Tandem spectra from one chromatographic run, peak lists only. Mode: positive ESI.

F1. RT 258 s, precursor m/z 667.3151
180.806/41, 219.112/40, 241.078/40, 246.104/46, 261.146/55, 279.118/44, 308.217/41, 323.167/46, 327.115/47, 336.172/45, 339.193/49, 351.189/40, 353.247/40, 433.207/100, 434.202/43, 569.821/46, 630.401/45, 664.368/59

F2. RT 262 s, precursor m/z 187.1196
93.130/22, 109.105/21, 114.956/22, 123.080/21, 127.089/24, 137.130/21, 141.094/24, 144.980/19, 145.875/6, 145.926/17, 165.981/17, 185.092/20, 187.121/100

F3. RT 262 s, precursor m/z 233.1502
117.929/33, 124.007/35, 135.045/5, 151.952/33, 170.969/31, 189.088/25, 189.168/33, 208.936/30, 215.138/35, 216.272/42, 216.937/28, 218.929/31, 225.952/27, 226.943/25, 233.149/100

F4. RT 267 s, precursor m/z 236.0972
148.040/58, 177.084/42, 185.900/61, 194.089/76, 197.016/42, 199.145/82, 217.139/94, 217.160/100, 218.152/67, 221.197/33

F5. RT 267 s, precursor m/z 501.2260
121.062/15, 156.946/14, 261.123/12, 262.115/10, 276.753/11, 280.150/9, 293.232/13, 337.912/12, 339.909/9, 340.268/13, 356.746/12, 391.148/13, 433.120/14, 440.307/16, 445.358/11, 499.190/11, 499.266/9, 501.227/100

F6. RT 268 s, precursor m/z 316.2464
145.102/12, 177.177/7, 181.111/8, 206.944/11, 209.037/9, 212.002/8, 215.813/10, 229.119/8, 251.169/7, 254.238/7, 255.109/8, 257.168/8, 271.215/14, 274.110/9, 293.003/14, 299.206/8, 314.275/7, 316.247/100

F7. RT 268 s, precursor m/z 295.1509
183.102/34, 196.899/12, 235.129/11, 238.231/15, 239.126/17, 255.233/20, 257.246/22, 257.291/16, 272.712/24, 277.170/26, 280.197/23, 293.129/20, 293.177/28, 295.150/100

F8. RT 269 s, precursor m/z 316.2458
83.014/11, 91.048/9, 95.080/13, 121.036/10, 127.078/8, 139.112/11, 155.136/9, 171.092/10, 195.152/10, 205.136/9, 208.950/9, 232.103/9, 236.098/9, 257.179/20, 273.119/10, 297.223/13, 306.211/8, 316.249/100

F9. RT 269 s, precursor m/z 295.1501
126.033/13, 165.085/16, 177.116/16, 178.089/14, 205.156/15, 224.978/13, 226.943/18, 235.087/22, 235.128/17, 236.141/16, 237.222/14, 239.970/15, 248.138/14, 264.155/14, 264.854/14, 293.136/25, 293.176/25, 295.153/100

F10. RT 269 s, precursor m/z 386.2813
136.081/30, 173.121/23, 189.121/34, 191.896/18, 192.081/27, 197.095/23, 201.091/15, 236.070/25, 251.207/23, 298.910/21, 299.178/15, 310.198/18, 316.143/25, 366.171/19, 368.112/31, 369.286/32, 383.144/12, 386.280/100

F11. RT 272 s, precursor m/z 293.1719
92.067/8, 111.080/25, 112.119/20, 123.034/23, 124.043/36, 149.126/16, 178.082/21, 183.099/59, 235.132/31, 236.125/17, 236.150/25, 251.132/23, 291.158/27, 291.184/23, 293.173/100

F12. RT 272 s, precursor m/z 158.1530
97.970/28, 127.004/24, 151.043/4, 158.152/100

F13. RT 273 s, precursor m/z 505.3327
147.075/26, 232.051/31, 232.130/40, 250.183/33, 264.910/28, 267.833/28, 276.002/34, 278.168/31, 335.162/31, 369.076/32, 375.215/44, 389.222/34, 399.128/31, 399.223/34, 461.231/31, 494.001/36, 502.286/29, 505.328/100

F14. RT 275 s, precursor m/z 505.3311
93.049/16, 194.122/13, 217.028/13, 227.141/13, 261.117/16, 279.102/15, 281.117/14, 282.139/14, 299.009/14, 307.375/15, 311.180/16, 315.351/16, 330.790/13, 357.212/13, 465.168/13, 470.221/13, 496.952/19, 505.334/100

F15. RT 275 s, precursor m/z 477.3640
95.074/14, 135.043/15, 183.104/15, 244.745/12, 250.177/100, 250.249/18, 251.122/12, 251.178/17, 265.133/14, 309.199/13, 320.222/11, 413.130/12, 457.265/16, 459.263/11, 465.078/21, 475.102/13, 475.239/11, 475.273/15

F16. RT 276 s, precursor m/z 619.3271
203.054/37, 265.182/34, 309.157/35, 347.085/38, 354.186/38, 365.101/65, 365.125/37, 379.184/42, 388.108/47, 393.230/43, 457.281/100, 458.284/43, 485.154/36, 489.257/32, 490.297/37, 499.261/32, 616.333/45, 617.391/36

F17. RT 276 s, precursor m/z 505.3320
138.043/25, 187.145/21, 197.142/31, 251.176/26, 269.141/28, 271.848/18, 278.142/18, 279.215/28, 293.140/20, 309.224/23, 327.666/18, 361.195/21, 409.332/24, 421.179/21, 441.439/29, 488.408/24, 502.397/25, 505.330/100

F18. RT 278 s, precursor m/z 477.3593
126.950/43, 175.069/34, 231.130/26, 242.908/25, 250.181/100, 251.177/29, 262.105/41, 265.279/39, 364.182/28, 395.218/30, 415.241/26, 438.255/30, 456.295/26, 456.652/36, 458.317/29, 475.274/43, 475.320/30, 475.753/33

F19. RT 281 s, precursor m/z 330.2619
107.085/30, 187.008/44, 211.131/36, 219.173/21, 237.221/26, 257.195/38, 270.055/37, 271.175/23, 279.228/27, 288.247/44, 293.214/29, 296.194/36, 297.263/39, 302.132/21, 311.211/20, 328.177/18, 330.266/100

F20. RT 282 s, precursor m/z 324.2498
107.089/23, 129.926/3, 157.063/19, 160.986/20, 199.098/20, 228.214/24, 241.186/14, 242.111/18, 267.260/16, 276.812/21, 286.290/14, 305.181/9, 309.178/20, 315.220/6, 322.220/18, 322.288/15, 324.252/100

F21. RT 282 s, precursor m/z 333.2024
129.017/9, 183.857/25, 185.103/26, 262.179/29, 285.166/24, 287.196/18, 293.163/23, 295.095/19, 307.075/34, 307.871/19, 313.237/29, 324.937/27, 325.964/21, 331.166/24, 331.271/24, 333.202/100

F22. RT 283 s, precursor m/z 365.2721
77.896/17, 95.043/18, 102.052/25, 106.052/15, 110.980/18, 126.055/15, 158.967/18, 240.231/12, 263.225/13, 274.087/15, 307.273/13, 308.269/16, 327.828/14, 347.176/11, 348.260/12, 349.200/12, 363.220/24, 365.277/100

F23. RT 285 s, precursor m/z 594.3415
122.056/32, 213.096/47, 220.156/30, 262.214/70, 279.162/34, 323.262/52, 325.271/29, 365.274/100, 380.213/41, 381.253/33, 478.074/34, 480.170/38, 552.112/42, 559.243/35, 576.320/56, 589.341/53, 591.343/37, 592.641/35

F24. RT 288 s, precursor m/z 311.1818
103.056/12, 126.037/15, 137.107/13, 167.103/12, 173.202/12, 200.169/14, 224.104/13, 228.268/17, 245.077/12, 253.176/12, 277.220/12, 281.094/13, 293.184/13, 295.236/12, 296.262/13, 301.942/13, 309.178/13, 311.183/100

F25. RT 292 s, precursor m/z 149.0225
102.032/26, 107.065/19, 119.056/20, 121.031/23, 123.968/16, 128.839/25, 134.967/21, 147.099/20, 149.024/100

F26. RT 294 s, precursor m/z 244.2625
74.983/77, 83.078/54, 133.089/36, 141.162/57, 159.035/82, 165.858/59, 177.053/51, 189.116/48, 189.165/79, 203.103/62, 208.166/48, 225.193/44, 244.265/100

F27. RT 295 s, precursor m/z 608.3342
156.938/13, 172.148/13, 183.145/15, 232.127/11, 242.921/12, 243.132/11, 280.267/11, 292.166/15, 293.174/11, 293.211/17, 310.281/15, 338.272/14, 377.219/11, 403.255/11, 501.288/19, 597.347/13, 605.815/15, 608.339/100

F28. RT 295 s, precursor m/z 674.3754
221.138/64, 226.950/80, 244.119/61, 261.242/75, 280.247/68, 303.171/63, 313.097/100, 316.288/76, 339.271/100, 356.275/66, 361.177/66, 363.207/63, 411.005/61, 417.198/78, 471.094/85, 582.265/70, 663.369/81, 671.911/80

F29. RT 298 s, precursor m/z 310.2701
149.129/16, 156.171/5, 160.073/11, 162.061/12, 168.060/23, 180.938/17, 217.768/23, 245.081/8, 259.191/12, 260.291/12, 267.166/15, 271.110/14, 281.148/19, 306.905/5, 308.194/12, 310.271/100

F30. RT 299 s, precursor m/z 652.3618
100.012/26, 245.112/25, 245.147/22, 277.236/23, 310.268/25, 314.824/26, 325.242/22, 339.215/22, 350.086/23, 563.321/24, 586.344/26, 591.106/22, 612.544/23, 631.376/23, 641.377/48, 642.365/23, 650.411/23, 652.358/100

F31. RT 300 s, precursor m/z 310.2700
111.045/29, 113.061/22, 119.055/27, 124.044/30, 177.158/20, 213.082/22, 227.054/22, 241.140/18, 243.029/25, 251.087/22, 271.031/27, 272.202/19, 288.936/23, 290.260/34, 298.150/28, 308.189/31, 308.227/20, 310.273/100

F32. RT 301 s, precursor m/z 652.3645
111.045/10, 123.083/11, 137.056/10, 209.117/13, 238.142/10, 295.116/15, 300.198/14, 586.263/18, 589.336/10, 589.854/16, 605.315/10, 617.303/14, 630.292/11, 641.882/10, 649.392/16, 649.899/12, 650.734/16, 652.363/100

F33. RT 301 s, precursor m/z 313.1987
105.072/22, 193.163/22, 197.184/19, 207.099/18, 214.222/16, 233.077/29, 237.102/16, 239.117/20, 247.251/16, 250.246/20, 254.242/23, 269.892/21, 277.207/16, 280.264/35, 293.208/22, 311.008/32, 311.204/20, 313.202/100

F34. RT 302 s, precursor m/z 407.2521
121.042/90, 153.092/75, 176.087/65, 187.055/100, 245.065/67, 261.925/81, 278.205/62, 293.180/81, 298.126/77, 300.194/65, 302.170/71, 321.163/65, 365.300/62, 383.818/65, 389.252/63, 404.238/60, 405.214/83, 405.267/67

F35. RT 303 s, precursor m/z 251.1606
138.135/31, 191.108/36, 191.984/25, 212.925/28, 249.123/29, 249.152/28, 251.164/100

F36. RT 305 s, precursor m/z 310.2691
107.863/9, 115.051/13, 133.043/16, 161.097/13, 181.144/10, 193.122/12, 195.094/13, 202.927/12, 203.108/10, 205.116/12, 238.148/12, 241.072/12, 250.177/11, 251.190/14, 263.160/13, 284.935/14, 293.211/11, 310.269/100

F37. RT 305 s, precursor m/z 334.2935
97.964/12, 203.057/12, 217.973/16, 221.173/19, 225.779/13, 266.067/12, 267.159/13, 270.292/16, 298.270/14, 299.268/14, 316.281/35, 316.334/12, 329.690/16, 332.167/18, 332.258/11, 332.283/13, 332.334/15, 334.296/100

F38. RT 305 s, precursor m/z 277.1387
106.140/12, 111.011/10, 167.104/11, 178.063/17, 203.032/13, 207.136/12, 208.844/13, 213.163/17, 214.045/12, 219.112/16, 227.049/13, 231.109/13, 239.154/10, 273.129/12, 273.847/12, 275.123/10, 277.140/100

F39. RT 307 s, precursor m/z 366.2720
110.071/23, 111.078/10, 139.046/9, 144.080/10, 156.078/14, 172.093/12, 199.117/9, 209.111/8, 220.135/12, 226.961/14, 250.167/11, 281.181/11, 307.187/8, 307.250/8, 308.119/13, 348.255/27, 349.259/9, 366.273/100

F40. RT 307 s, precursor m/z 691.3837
259.011/9, 267.159/10, 304.283/11, 323.164/10, 362.949/12, 365.132/10, 411.247/9, 524.805/11, 535.869/9, 547.265/18, 564.233/11, 645.497/9, 654.372/18, 674.394/11, 685.406/14, 688.369/12, 689.409/12, 691.388/100

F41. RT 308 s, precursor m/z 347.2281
129.067/26, 145.100/30, 195.032/42, 258.106/26, 273.139/47, 281.171/46, 287.198/62, 287.743/39, 289.989/28, 293.041/36, 305.250/40, 312.294/27, 327.191/34, 330.304/36, 344.271/25, 345.213/34, 345.279/36, 347.231/100

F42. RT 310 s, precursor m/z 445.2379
111.076/5, 237.145/5, 239.946/4, 240.020/6, 277.220/5, 331.181/4, 335.210/4, 353.775/6, 363.237/4, 398.123/4, 401.211/4, 412.754/5, 413.183/4, 425.331/6, 427.263/4, 442.235/6, 443.383/5, 445.240/100

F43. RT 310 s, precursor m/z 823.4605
238.167/12, 282.916/7, 287.200/8, 400.872/8, 441.185/10, 541.311/7, 546.798/8, 566.444/9, 671.400/8, 703.349/7, 726.975/8, 727.995/14, 747.385/11, 753.715/12, 772.408/7, 806.394/9, 820.481/8, 823.465/100

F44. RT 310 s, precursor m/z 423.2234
171.134/11, 220.112/5, 226.935/4, 243.116/4, 249.177/5, 288.930/10, 289.929/4, 313.209/5, 327.205/4, 353.172/4, 375.200/4, 395.044/5, 403.363/4, 406.234/6, 407.286/5, 421.220/4, 421.256/6, 423.228/100

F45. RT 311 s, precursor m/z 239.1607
156.918/13, 166.025/13, 177.169/11, 192.995/14, 193.128/8, 197.053/9, 197.086/13, 205.196/13, 217.045/14, 218.932/14, 219.147/12, 222.151/8, 223.199/11, 237.106/25, 237.145/14, 237.209/11, 239.162/100

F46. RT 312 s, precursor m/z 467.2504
164.107/11, 172.143/9, 215.068/9, 223.113/9, 240.167/10, 249.193/13, 293.805/8, 309.119/8, 396.909/8, 404.222/9, 416.068/8, 438.305/9, 447.912/7, 464.550/6, 464.747/7, 465.278/7, 465.330/12, 467.251/100

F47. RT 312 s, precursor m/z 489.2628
99.043/4, 119.084/5, 234.940/4, 262.131/5, 279.152/4, 282.183/4, 303.071/5, 303.136/6, 333.191/4, 375.184/5, 380.212/4, 389.230/4, 440.232/5, 465.898/5, 469.091/4, 486.769/5, 487.292/5, 489.265/100

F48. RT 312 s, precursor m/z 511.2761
130.082/8, 245.134/6, 265.182/9, 267.192/5, 307.149/6, 308.111/6, 321.081/7, 323.189/6, 330.305/7, 333.183/5, 335.987/6, 376.963/8, 435.281/7, 446.216/6, 449.290/9, 468.807/7, 508.253/6, 511.281/100

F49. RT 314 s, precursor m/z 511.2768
145.047/48, 171.146/61, 271.166/47, 273.152/48, 291.126/51, 295.171/41, 396.726/63, 409.288/39, 421.244/55, 441.239/55, 459.288/41, 471.836/49, 477.217/49, 485.281/40, 495.351/45, 508.927/49, 509.286/43, 511.281/100

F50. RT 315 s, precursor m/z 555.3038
164.102/74, 239.123/59, 246.014/92, 251.248/94, 258.154/59, 295.229/53, 299.192/56, 300.840/53, 331.184/55, 373.201/61, 465.309/47, 468.276/48, 508.200/61, 530.620/59, 538.711/62, 539.314/55, 539.612/71, 553.311/100

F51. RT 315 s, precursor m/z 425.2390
112.993/28, 197.050/19, 225.109/27, 226.948/16, 227.132/31, 263.166/23, 285.173/17, 291.150/24, 297.168/20, 309.259/14, 347.102/24, 365.239/14, 385.188/22, 411.098/21, 423.237/100, 423.314/28, 423.723/29, 425.236/70

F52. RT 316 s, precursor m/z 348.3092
169.982/13, 195.121/11, 226.257/12, 230.115/11, 238.865/15, 239.157/12, 267.218/18, 283.153/15, 295.924/24, 309.060/18, 309.165/14, 313.170/17, 322.895/18, 329.239/21, 331.192/16, 331.253/15, 331.302/17, 348.311/100

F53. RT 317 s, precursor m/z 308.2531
158.979/20, 176.886/18, 208.128/15, 211.163/23, 238.093/18, 246.220/12, 247.129/22, 249.173/13, 260.191/12, 265.201/12, 287.871/11, 289.173/12, 293.208/8, 308.252/100

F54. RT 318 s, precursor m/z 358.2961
177.092/16, 181.181/14, 227.195/13, 245.146/14, 249.148/12, 258.221/15, 276.716/11, 287.193/12, 288.911/14, 289.915/16, 299.211/16, 300.136/17, 322.195/15, 337.213/10, 356.110/10, 356.182/12, 356.272/13, 358.297/100

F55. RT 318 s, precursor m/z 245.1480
95.078/71, 130.960/100, 132.919/71, 135.052/98, 145.097/77, 149.063/12, 188.998/52, 205.136/96, 225.817/27, 226.188/77, 226.919/85, 229.222/65, 243.066/54

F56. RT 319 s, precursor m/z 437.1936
94.068/23, 109.082/19, 120.091/23, 154.099/21, 167.054/23, 209.114/23, 210.120/32, 319.208/18, 323.117/19, 324.037/18, 395.126/27, 401.198/18, 402.203/24, 403.422/18, 435.239/21, 435.282/44, 435.359/27, 437.193/100

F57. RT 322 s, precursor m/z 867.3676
76.056/4, 314.179/4, 329.174/5, 332.276/5, 382.074/4, 436.748/4, 437.191/5, 439.752/5, 445.489/4, 453.168/100, 453.235/6, 453.684/4, 454.172/20, 454.248/4, 455.172/11, 456.173/6, 457.295/5, 864.988/4

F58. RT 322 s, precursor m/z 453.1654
181.082/14, 192.075/15, 196.930/19, 209.152/15, 227.165/12, 263.225/12, 289.140/13, 311.187/17, 335.217/18, 340.724/15, 348.966/14, 363.310/18, 389.792/16, 398.286/16, 425.709/16, 447.794/14, 451.230/14, 453.168/100

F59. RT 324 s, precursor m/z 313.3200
106.087/14, 135.055/13, 139.897/21, 142.941/15, 184.062/15, 217.832/17, 245.089/15, 248.251/17, 253.117/14, 264.240/12, 267.941/18, 268.267/27, 269.265/16, 270.279/15, 283.894/18, 296.198/13, 311.180/12, 313.319/100

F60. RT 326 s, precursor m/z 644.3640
188.842/17, 199.176/13, 200.172/13, 287.152/15, 288.300/13, 329.163/13, 356.238/14, 362.918/13, 393.206/16, 445.224/13, 547.272/13, 600.018/18, 607.820/13, 627.376/14, 641.025/15, 642.028/14, 642.840/20, 644.362/100

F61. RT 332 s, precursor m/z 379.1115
142.889/16, 144.939/26, 193.914/21, 235.130/18, 255.128/16, 265.172/14, 282.150/18, 308.207/6, 310.952/11, 311.124/100, 311.388/11, 311.749/8, 312.126/32, 324.715/9, 377.142/12, 377.178/24, 377.226/19, 377.269/20

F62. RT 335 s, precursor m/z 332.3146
105.038/15, 149.055/18, 159.150/10, 203.171/7, 218.108/11, 245.259/7, 269.272/8, 279.268/7, 280.274/9, 290.929/8, 291.190/8, 296.287/7, 301.970/8, 313.139/10, 314.308/15, 316.313/8, 330.310/11, 332.311/100

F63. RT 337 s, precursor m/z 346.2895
104.073/87, 122.082/73, 171.131/80, 204.134/64, 216.047/100, 299.192/60, 305.108/76, 307.843/76, 327.252/73, 329.293/82, 341.130/78, 344.140/87, 344.168/47, 344.230/67, 344.313/98

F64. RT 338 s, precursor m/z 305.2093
161.016/35, 238.069/45, 264.117/9, 265.172/26, 267.192/39, 288.193/44, 302.198/31, 303.157/14, 303.196/42, 305.211/100

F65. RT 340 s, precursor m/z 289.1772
113.939/8, 139.126/10, 222.911/6, 236.135/4, 247.133/11, 251.154/7, 252.205/7, 258.106/6, 269.216/10, 269.265/10, 270.216/5, 285.937/14, 286.984/11, 287.318/6, 289.178/100

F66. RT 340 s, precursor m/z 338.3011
116.050/17, 123.895/21, 125.020/20, 136.919/16, 181.168/20, 229.114/22, 247.126/27, 277.223/27, 295.130/20, 298.212/22, 299.163/22, 301.206/17, 317.176/22, 319.230/19, 325.659/29, 336.210/16, 336.279/23, 338.297/100

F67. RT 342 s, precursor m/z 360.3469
226.967/42, 228.863/16, 232.136/49, 241.158/44, 249.151/31, 264.197/32, 275.740/45, 297.071/35, 298.311/39, 301.109/31, 301.137/32, 309.178/26, 322.320/33, 360.348/100

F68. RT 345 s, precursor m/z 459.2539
133.084/4, 134.108/5, 199.167/19, 200.166/5, 224.172/5, 235.138/6, 241.127/5, 312.118/5, 330.895/4, 334.259/4, 337.110/5, 339.131/5, 343.108/6, 391.156/4, 414.167/6, 418.878/4, 457.255/5, 459.255/100

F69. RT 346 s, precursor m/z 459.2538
165.044/6, 173.860/4, 177.119/4, 199.168/8, 233.098/4, 273.267/6, 313.184/6, 325.132/5, 356.118/5, 393.253/5, 393.723/5, 395.110/4, 419.147/5, 428.163/4, 435.139/4, 435.235/5, 448.775/8, 459.255/100

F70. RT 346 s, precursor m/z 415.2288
137.130/23, 158.077/31, 178.057/16, 181.095/24, 187.025/29, 194.885/23, 205.076/25, 223.175/16, 301.154/18, 305.208/22, 380.243/22, 381.257/17, 398.762/24, 399.216/19, 405.431/21, 411.768/24, 413.264/36, 415.234/100

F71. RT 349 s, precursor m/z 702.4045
141.098/11, 181.152/10, 293.170/9, 327.122/10, 339.190/10, 492.273/10, 496.327/12, 621.417/18, 658.875/11, 665.852/10, 681.364/9, 692.418/10, 699.414/9, 699.885/11, 699.925/10, 700.381/13, 700.724/10, 702.410/100

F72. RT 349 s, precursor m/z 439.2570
193.188/35, 264.974/31, 277.213/42, 301.175/30, 357.145/39, 360.152/35, 369.152/29, 369.259/65, 377.164/26, 393.155/42, 397.111/26, 405.344/27, 430.151/41, 436.316/32, 437.197/72, 437.251/28, 437.297/31, 439.256/100

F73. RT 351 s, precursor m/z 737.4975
201.130/16, 213.062/14, 227.188/16, 243.144/14, 251.135/20, 349.208/16, 393.210/20, 395.214/18, 506.304/15, 680.367/17, 702.401/28, 702.903/41, 703.909/21, 711.357/16, 734.404/17, 735.437/38, 735.941/24, 737.503/100

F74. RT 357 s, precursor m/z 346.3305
88.081/15, 101.059/15, 151.092/15, 154.918/17, 161.049/16, 191.188/16, 207.133/15, 210.182/17, 289.153/32, 290.159/19, 296.156/22, 310.306/16, 311.250/15, 311.299/15, 328.329/28, 329.326/17, 344.367/14, 346.334/100

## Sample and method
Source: Homo sapiens
Acquired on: maXis
Study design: Skin swab samples were collected from 17 facial spots of one volunteer every day for 10 days to map the skin surface chemistry over time. Beauty products used by the subject were also analysed to relate skin molecules to product exposure.
Preparation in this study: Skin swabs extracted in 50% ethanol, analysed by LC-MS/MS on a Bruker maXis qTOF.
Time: day 7
Material: facial skin swab
Title: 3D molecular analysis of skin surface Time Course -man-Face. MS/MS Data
